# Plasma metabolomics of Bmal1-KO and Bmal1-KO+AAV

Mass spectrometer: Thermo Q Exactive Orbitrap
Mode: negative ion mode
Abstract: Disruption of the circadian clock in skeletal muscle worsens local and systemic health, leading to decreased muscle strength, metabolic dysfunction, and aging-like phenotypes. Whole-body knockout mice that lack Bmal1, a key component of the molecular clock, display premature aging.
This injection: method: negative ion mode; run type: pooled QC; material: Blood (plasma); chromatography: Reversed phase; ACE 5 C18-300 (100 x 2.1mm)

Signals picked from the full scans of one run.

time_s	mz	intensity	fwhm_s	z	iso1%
855	293.212	3.1e4	4	-	-
855	247.170	7.3e4	3	1	17
855	299.259	5.2e4	4	1	21
856	327.254	2.8e4	6	-	-
857	895.551	2.5e4	120	-	-
857	337.118	5.1e4	68	-	-
858	326.187	5.3e4	18	-	-
858	92.007	8.1e4	13	-	-
859	271.228	7.9e4	4	1	17
860	291.160	1.7e5	5	1	19
863	299.259	5.6e4	4	1	19
863	271.137	2.4e4	62	-	-
864	337.205	1.4e5	5	1	20
866	293.212	2.8e4	3	-	-
867	239.069	3.5e4	3	-	-
869	92.007	7.8e4	4	-	-
869	291.160	7.6e4	3	1	18
870	327.254	4.5e4	3	1	26
870	894.548	4.5e4	127	-	-
870	249.149	1.9e4	7	-	-
871	381.231	8.1e4	4	1	23
872	213.186	2.7e4	7	-	-
874	92.007	8.0e4	7	-	-
874	850.560	2.7e4	75	-	-
875	425.258	3.6e4	5	-	-
878	257.212	4.4e4	4	-	-
878	305.176	2.7e4	7	-	-
879	240.911	4.9e4	135	-	-
880	250.144	3.3e4	11	-	-
881	307.194	3.2e4	7	-	-
881	249.186	2.3e4	3	-	-
882	255.196	5.5e4	4	1	18
883	267.158	3.4e4	3	-	-
883	339.199	1.1e5	20	1	24
883	295.227	7.5e4	4	1	21
883	277.144	9.1e4	4	1	19
884	174.002	3.4e4	265	-	-
884	160.842	2.0e4	87	-	-
885	325.216	2.6e4	3	-	-
887	455.204	2.6e4	5	-	-
887	143.071	1.0e5	167	1	8
887	129.056	1.5e5	188	1	7
887	115.040	1.4e5	554	-	-
887	157.087	1.4e5	142	1	8
887	297.243	8.9e4	8	1	21
887	326.903	5.0e4	121	-	-
887	227.201	3.5e4	4	-	-
887	857.678	2.7e4	98	-	-
888	251.165	9.3e4	3	1	18
888	299.201	6.2e4	2	1	19
888	213.186	4.8e4	3	-	-
888	144.943	4.5e4	111	-	-
888	199.170	2.8e4	3	-	-
888	157.123	1.9e4	4	-	-
888	171.103	1.0e5	158	1	14
889	394.890	5.7e4	124	-	-
889	188.933	4.4e4	107	-	-
889	258.916	6.5e4	132	-	-
889	777.548	3.9e4	97	-	-
889	90.933	2.0e4	84	-	-
889	132.868	9.3e4	166	-	-
889	134.865	8.7e4	182	-	-
889	102.948	8.6e4	126	-	-
889	92.007	8.3e4	34	-	-
889	136.863	3.4e4	147	-	-
890	249.186	5.7e4	3	1	21
891	295.227	3.9e4	4	1	25
893	297.186	7.4e4	3	1	25
893	568.361	6.6e4	5	1	31
895	269.212	5.8e4	4	1	20
895	165.041	1.5e5	3	-	-
896	240.059	8.0e4	3	-	-
896	223.028	7.3e4	3	-	-
896	241.056	4.8e4	3	-	-
897	341.269	2.5e4	3	-	-
898	381.113	2.1e4	3	-	-
900	481.103	2.4e4	10	-	-
901	285.243	3.3e4	20	-	-
901	227.201	2.5e4	7	-	-
902	776.544	7.9e4	114	-	-
902	750.529	2.3e4	69	-	-
902	861.549	2.2e4	86	-	-
903	644.960	2.6e4	4	-	-
904	325.217	9.4e4	3	1	25
904	182.896	3.2e4	81	-	-
905	136.910	6.6e4	103	-	-
905	263.165	1.3e5	4	1	16
905	162.839	2.0e4	79	-	-
905	317.137	3.6e4	3	-	-
905	126.881	3.3e4	88	-	-
906	138.907	2.2e4	79	-	-
906	353.213	2.0e4	3	-	-
907	172.868	2.6e4	90	-	-
910	264.159	2.2e4	3	-	-
910	128.878	2.1e4	82	-	-
910	180.899	8.3e4	114	-	-
911	471.199	4.8e4	60	1	32
911	170.871	4.3e4	95	-	-
912	92.007	7.2e4	9	-	-
912	271.228	7.5e4	4	1	26
913	311.259	2.6e4	5	-	-
913	806.583	7.1e4	177	-	-
914	473.312	2.7e4	71	-	-
914	241.217	1.9e4	20	-	-
915	269.212	8.9e4	3	1	25
916	321.210	2.2e4	7	-	-
916	96.960	2.8e4	2	-	-
918	778.559	7.1e4	146	-	-
918	879.595	2.7e4	113	-	-
919	264.160	3.8e4	4	-	-
919	476.369	2.8e4	114	-	-
919	920.563	1.9e4	92	1	59
921	285.243	3.5e4	5	1	21
921	92.007	7.1e4	9	-	-
923	880.604	3.2e4	129	-	-
923	230.882	2.3e4	101	-	-
925	834.614	2.0e4	76	-	-
926	779.564	3.3e4	143	-	-
926	299.259	4.0e4	5	1	23
927	264.160	2.5e4	4	-	-
929	878.591	4.5e4	125	-	-
929	807.590	2.0e4	104	-	-
929	92.007	6.9e4	9	-	-
930	369.243	3.6e4	3	1	27
930	859.692	2.0e4	80	-	-
936	241.217	2.0e4	8	-	-
936	469.184	2.3e4	32	-	-
938	277.180	5.8e4	9	1	22
938	499.212	4.5e4	112	-	-
941	255.233	2.2e4	15	-	-
946	223.028	7.6e4	4	-	-
946	241.056	4.4e4	3	-	-
946	581.140	3.0e4	3	1	55
946	313.078	1.7e5	3	1	25
946	240.059	7.7e4	3	-	-
946	327.233	2.2e4	11	-	-
946	241.217	2.0e4	4	-	-
947	91.021	2.4e4	3	-	-
948	277.180	4.7e4	6	-	-
950	382.214	2.0e4	3	-	-
953	423.178	1.9e4	46	-	-
954	295.189	4.8e4	3	1	20
954	227.201	3.5e4	4	-	-
955	303.233	4.4e4	13	-	-
958	457.183	3.0e4	53	-	-
958	356.186	1.9e4	3	-	-
959	897.566	2.1e4	70	-	-
961	487.401	6.6e4	97	-	-
963	253.217	2.0e4	4	-	-
964	896.563	3.7e4	83	-	-
965	297.243	2.5e4	5	-	-
966	409.311	7.6e4	7	1	35
967	367.227	4.6e4	3	-	-
967	368.233	2.6e4	3	1	31
971	253.217	4.4e4	4	1	20
972	375.275	2.5e4	4	-	-
973	367.227	6.5e4	3	-	-
973	368.234	4.1e4	4	1	33
976	279.233	3.5e4	11	-	-
977	92.007	6.7e4	3	-	-
979	455.205	2.0e4	15	-	-
980	535.178	2.3e4	100	-	-
980	533.182	4.8e4	85	-	-
981	381.337	1.9e4	6	-	-
984	92.007	6.7e4	5	-	-
984	407.204	6.7e4	20	-	-
986	283.264	5.7e4	10	-	-
987	742.533	2.4e4	7	-	-
988	351.251	2.7e4	9	-	-
989	353.249	3.4e4	3	1	25
990	297.243	3.5e4	4	1	20
990	92.007	6.8e4	7	-	-
991	299.259	2.7e4	5	-	-
992	92.007	7.2e4	6	-	-
1001	92.007	6.7e4	28	-	-
1001	871.551	1.2e5	74	-	-
1001	860.519	2.2e4	29	-	-
1002	793.535	3.5e4	66	-	-
1003	938.535	6.3e4	68	-	-
1004	197.043	3.5e4	136	-	-
1005	91.021	3.8e4	3	-	-
1005	223.028	2.4e4	3	-	-
1005	166.040	2.0e4	4	-	-
1006	239.060	1.2e5	4	-	-
1006	240.059	2.3e4	4	-	-
1006	655.159	4.7e4	3	1	56
1006	239.090	2.4e4	81	-	-
1007	199.059	7.5e4	128	-	-
1007	181.012	1.9e4	26	-	-
1007	213.038	3.4e4	84	-	-
1007	939.539	3.2e4	67	-	-
1007	269.101	1.9e4	82	-	-
1008	171.027	1.2e5	110	-	-
1008	215.092	2.4e4	127	-	-
1008	208.072	1.9e4	46	-	-
1008	856.603	1.7e5	115	-	-
1008	792.531	7.2e4	68	-	-
1008	407.204	3.9e4	8	-	-
1008	142.051	2.0e4	30	-	-
1009	872.558	5.7e4	103	-	-
1009	794.531	4.0e4	68	-	-
1009	225.038	2.9e4	31	-	-
1009	225.074	2.7e4	140	-	-
1009	241.069	2.8e4	35	-	-
1009	87.008	1.0e5	257	-	-
1009	201.077	2.4e4	160	-	-
1010	857.607	7.0e4	68	-	-
1010	923.582	2.4e4	29	-	-
1010	509.123	1.9e4	17	-	-
1010	125.097	3.5e4	127	-	-
1011	118.924	4.6e4	17	-	-
1011	118.992	3.8e4	207	-	-
1011	99.008	2.9e4	31	-	-
1011	105.001	2.5e4	8	-	-
1011	155.108	2.8e4	147	-	-
1011	176.843	2.1e4	51	-	-
1011	429.304	8.2e4	9	1	30
1011	141.056	2.4e4	155	-	-
1012	169.051	2.7e4	125	-	-
1012	169.012	3.0e4	82	-	-
1012	172.958	3.1e4	25	-	-
1012	174.121	3.7e4	117	-	-
1012	174.002	3.1e4	23	-	-
1013	162.982	5.8e4	153	-	-
1013	132.075	1.9e4	44	-	-
1013	185.006	8.2e4	103	-	-
1013	199.022	3.4e4	68	-	-
1013	554.122	1.9e4	17	-	-
1014	99.045	3.2e4	157	-	-
1014	146.966	2.4e4	23	-	-
1014	135.971	6.6e4	216	-	-
1014	146.090	2.1e4	84	-	-
1015	170.944	2.0e4	25	-	-
1015	123.056	7.4e4	125	-	-
1015	127.076	3.9e4	149	-	-
1015	260.916	2.2e4	35	-	-
1015	128.035	2.2e4	35	-	-
1015	187.022	1.9e4	24	-	-
1015	83.036	4.2e4	356	-	-
1015	113.061	3.6e4	164	-	-
1015	328.903	2.1e4	44	-	-
1016	716.524	2.9e4	14	-	-
1016	795.536	1.9e4	6	-	-
1016	185.082	5.3e4	191	-	-
1016	149.994	5.0e4	88	-	-
1016	215.052	2.2e4	26	-	-
1016	103.040	1.6e5	141	-	-
1016	241.106	8.7e4	124	-	-
1016	129.019	4.3e4	185	-	-
1016	227.054	3.5e4	41	-	-
1016	142.996	1.2e5	39	-	-
1016	898.578	1.0e5	28	-	-
1016	185.043	7.8e4	108	-	-
1016	154.996	4.5e4	24	-	-
1016	211.022	4.4e4	73	-	-
1016	411.323	4.1e4	125	-	-
1016	743.540	2.0e4	6	-	-
1016	201.038	1.9e4	26	-	-
1017	159.066	7.9e4	198	-	-
1017	255.085	3.9e4	118	-	-
1017	255.121	2.9e4	29	-	-
1017	182.988	2.0e4	33	-	-
1017	105.960	2.3e4	34	-	-
1017	145.923	7.1e4	18	-	-
1017	134.895	5.2e4	17	-	-
1017	115.003	3.3e4	149	-	-
1017	197.082	2.0e4	108	-	-
1018	159.102	1.4e5	155	1	10
1018	155.071	4.2e4	188	-	-
1018	742.536	3.9e4	12	-	-
1018	539.128	3.7e4	29	-	-
1018	141.067	2.2e4	29	-	-
1018	396.891	1.9e4	24	-	-
1018	836.580	1.9e4	21	-	-
1018	966.567	2.6e4	19	-	-
1018	117.919	2.3e4	14	-	-
1018	119.907	2.2e4	16	-	-
1018	821.565	2.1e4	14	-	-
1018	227.090	3.9e4	114	-	-
1018	168.989	1.9e4	29	-	-
1019	101.933	4.8e4	18	-	-
1019	127.040	4.6e4	184	-	-
1019	211.059	2.3e4	136	-	-
1019	922.579	4.3e4	39	-	-
1019	820.559	3.9e4	22	-	-
1019	174.926	2.6e4	16	-	-
1019	178.842	2.3e4	30	-	-
1019	118.933	2.1e4	16	-	-
1019	101.941	2.0e4	23	-	-
1019	99.925	1.5e5	23	1	13
1019	213.074	6.5e4	116	-	-
1019	171.947	4.7e4	18	-	-
1019	142.929	3.2e4	19	-	-
1020	538.127	9.1e4	31	-	-
1020	118.927	4.9e4	19	-	-
1020	113.926	3.3e4	17	-	-
1020	873.562	2.2e4	132	-	-
1020	129.936	1.0e5	24	-	-
1020	810.566	4.0e4	11	-	-
1020	160.935	3.7e4	15	-	-
1020	157.931	2.1e4	20	-	-
1020	114.934	1.1e5	21	-	-
1020	899.581	5.5e4	22	-	-
1020	189.931	4.8e4	172	-	-
1020	114.020	2.7e4	74	-	-
1021	144.943	1.8e5	1	-	-
1021	107.025	1.8e5	2	-	-
1021	120.057	1.7e5	1	-	-
1021	132.057	1.5e5	1	-	-
1021	163.062	1.4e5	1	-	-
1021	148.051	1.4e5	1	-	-
1021	171.934	1.4e5	1	-	-
1021	121.052	1.2e5	1	-	-
1021	133.052	1.1e5	1	-	-
1021	95.025	1.1e5	2	-	-
1021	127.944	1.0e5	1	-	-
1021	157.050	9.9e4	53	-	-
1021	90.933	9.3e4	1	-	-
1021	85.004	9.1e4	4	-	-
1021	82.029	9.1e4	1	-	-
1021	125.036	8.4e4	1	-	-
1021	111.020	8.0e4	2	-	-
1021	149.047	7.2e4	1	-	-
1021	113.035	6.9e4	1	-	-
1021	145.942	6.6e4	51	-	-
1021	97.040	6.6e4	1	-	-
1021	145.931	6.2e4	1	-	-
1021	98.024	6.0e4	1	-	-
1021	82.040	5.7e4	111	-	-
1021	175.062	5.3e4	1	-	-
1021	164.046	4.4e4	1	-	-
1021	137.035	4.0e4	3	-	-
1021	127.051	4.0e4	11	-	-
1021	119.035	4.0e4	31	-	-
1021	135.031	3.7e4	2	-	-
1021	152.047	3.5e4	1	-	-
1021	189.077	3.5e4	4	-	-
1021	187.061	3.4e4	27	-	-
1021	160.062	3.4e4	2	-	-
1021	160.052	3.1e4	1	-	-
1021	173.045	2.7e4	57	-	-
1021	72.992	2.7e4	3	-	-
1021	126.031	2.5e4	31	-	-
1021	179.056	2.2e4	199	-	-
1021	104.929	2.1e4	7	-	-
1021	134.036	1.6e5	2	-	-
1021	118.041	1.1e5	2	-	-
1021	96.009	4.5e4	2	-	-
1021	150.031	3.9e4	2	-	-
1021	138.031	3.6e4	2	-	-
1021	123.031	2.1e4	1	-	-
1021	131.035	1.7e5	25	1	7
1021	103.017	1.5e5	1	-	-
1021	141.021	1.4e5	1	-	-
1021	124.015	1.3e5	1	-	-
1021	122.000	1.2e5	2	-	-
1021	132.020	1.1e5	1	1	8
1021	100.999	1.1e5	1	-	-
1021	107.012	1.1e5	1	-	-
1021	97.004	9.8e4	2	-	-
1021	144.020	9.2e4	1	-	-
1021	119.025	8.6e4	1	-	-
1021	109.004	8.0e4	1	-	-
1021	131.012	7.4e4	1	-	-
1021	114.010	7.3e4	1	-	-
1021	94.004	7.1e4	2	-	-
1021	133.015	7.0e4	1	-	-
1021	121.004	6.9e4	1	-	-
1021	159.031	6.4e4	1	-	-
1021	145.015	6.1e4	1	-	-
1021	141.924	5.9e4	8	-	-
1021	128.013	5.8e4	1	-	-
1021	143.035	5.7e4	140	-	-
1021	79.017	5.5e4	2	-	-
1021	134.000	5.5e4	1	-	-
1021	107.996	4.9e4	1	-	-
1021	130.028	4.8e4	1	-	-
1021	155.036	4.6e4	2	-	-
1021	142.016	4.6e4	1	-	-
1021	146.036	4.5e4	1	-	-
1021	144.044	4.4e4	1	-	-
1021	82.017	4.1e4	2	-	-
1021	136.015	4.0e4	2	-	-
1021	109.999	3.7e4	2	-	-
1021	104.012	3.6e4	1	-	-
1021	102.009	3.4e4	1	-	-
1021	121.015	3.1e4	1	-	-
1021	204.931	3.1e4	1	-	-
1021	157.015	3.1e4	1	-	-
1021	140.025	3.0e4	1	-	-
1021	109.942	2.9e4	1	-	-
1021	127.932	2.9e4	1	-	-
1021	125.937	2.8e4	1	-	-
1021	128.025	2.8e4	1	-	-
1021	135.020	2.6e4	2	-	-
1021	105.033	2.6e4	1	-	-
1021	148.942	2.6e4	1	-	-
1021	148.015	2.5e4	1	-	-
1021	156.031	2.4e4	1	-	-
1021	124.944	2.4e4	1	-	-
